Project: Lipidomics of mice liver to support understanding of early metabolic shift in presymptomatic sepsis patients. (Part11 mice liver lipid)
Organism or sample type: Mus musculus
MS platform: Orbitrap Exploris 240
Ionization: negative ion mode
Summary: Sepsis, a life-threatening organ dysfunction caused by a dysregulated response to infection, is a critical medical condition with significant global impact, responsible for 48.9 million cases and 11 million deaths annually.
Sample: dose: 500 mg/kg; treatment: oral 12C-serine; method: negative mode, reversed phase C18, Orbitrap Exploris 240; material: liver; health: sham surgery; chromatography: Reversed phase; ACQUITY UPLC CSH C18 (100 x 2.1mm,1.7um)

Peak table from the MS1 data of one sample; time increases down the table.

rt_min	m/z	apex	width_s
21.02	980.776	1.7e5	6
21.02	892.794	1.6e5	5
21.02	1058.789	1.5e5	4
21.02	844.804	1.4e5	9
21.02	1070.760	1.4e5	6
21.02	829.825	1.4e5	5
21.02	688.833	1.3e5	6
21.02	912.789	1.3e5	7
21.02	201.071	1.3e5	11
21.02	834.839	1.2e5	4
21.02	1048.763	1.1e5	6
21.02	1142.751	1.0e5	3
21.02	552.859	9.7e4	9
21.02	664.829	8.4e4	9
21.02	264.934	8.3e4	6
21.02	682.884	7.5e4	4
21.03	203.087	3.5e5	10
21.03	798.810	2.5e5	8
21.03	866.798	2.4e5	7
21.03	598.854	2.3e5	5
21.03	734.829	2.1e5	6
21.03	934.785	2.1e5	6
21.03	400.909	2.0e5	7
21.03	332.922	1.9e5	7
21.03	708.830	1.7e5	7
21.03	814.788	1.4e5	6
21.03	1080.784	1.3e5	5
21.03	560.886	1.3e5	14
21.03	776.816	1.3e5	9
21.03	960.783	1.2e5	7
21.03	1274.713	9.6e4	4
21.03	742.850	9.2e4	5
21.03	462.879	8.8e4	4
21.03	606.872	6.8e4	7
21.03	818.792	6.7e4	7
21.05	730.822	2.2e5	10
21.05	696.860	1.6e5	7
21.05	640.842	1.5e5	10
21.05	764.847	1.4e5	5
21.05	996.760	1.3e5	8
21.05	900.822	1.2e5	5
21.05	882.774	1.2e5	7
21.05	746.801	1.1e5	5
21.05	906.779	8.5e4	7
21.05	886.778	7.7e4	7
21.05	1028.771	7.4e4	3
21.05	1012.735	6.9e4	6
21.06	254.917	3.2e5	10
21.06	662.837	2.9e5	7
21.06	594.855	2.1e5	5
21.06	390.892	2.0e5	8
21.06	928.773	1.8e5	6
21.06	530.867	1.4e5	9
21.06	1018.747	1.4e5	3
21.06	572.855	1.3e5	11
21.06	628.873	1.2e5	13
21.06	678.814	1.1e5	7
21.06	712.838	1.1e5	14
21.06	832.834	9.4e4	7
21.06	474.853	7.4e4	5
21.07	310.931	3.9e5	17
21.07	526.867	2.3e5	6
21.07	724.810	1.5e5	9
21.07	860.787	1.5e5	6
21.07	296.951	1.3e5	7
21.07	396.891	8.9e4	13
21.07	876.762	8.7e4	7
21.07	542.840	7.7e4	8
21.07	600.810	7.2e4	4
21.07	556.815	7.1e4	8
21.07	770.803	6.9e4	9
21.08	458.880	2.1e5	7
21.08	420.840	2.0e5	3
21.08	780.824	1.1e5	11
21.08	944.748	7.9e4	7
21.08	932.774	7.8e4	6
21.08	488.828	7.5e4	3
21.08	966.740	7.2e4	7
21.09	322.904	2.7e5	9
21.09	792.796	1.2e5	9
21.09	656.824	1.2e5	10
21.09	872.750	9.7e4	5
21.10	588.837	1.4e5	9
21.10	391.887	7.0e4	7
21.10	808.772	6.8e4	6
21.11	504.869	8.5e4	8
21.11	260.873	7.4e4	11
21.11	328.861	6.8e4	7
21.12	520.850	1.3e5	11
21.12	854.768	7.0e4	5
21.13	644.850	1.3e5	16
21.13	452.862	1.3e5	12
21.15	718.794	8.0e4	11
21.16	225.897	4.0e5	3
21.16	352.853	2.1e5	5
21.16	229.921	1.9e5	3
21.16	205.988	1.8e5	4
21.16	420.841	1.7e5	3
21.16	227.894	1.7e5	3
21.16	241.946	1.6e5	5
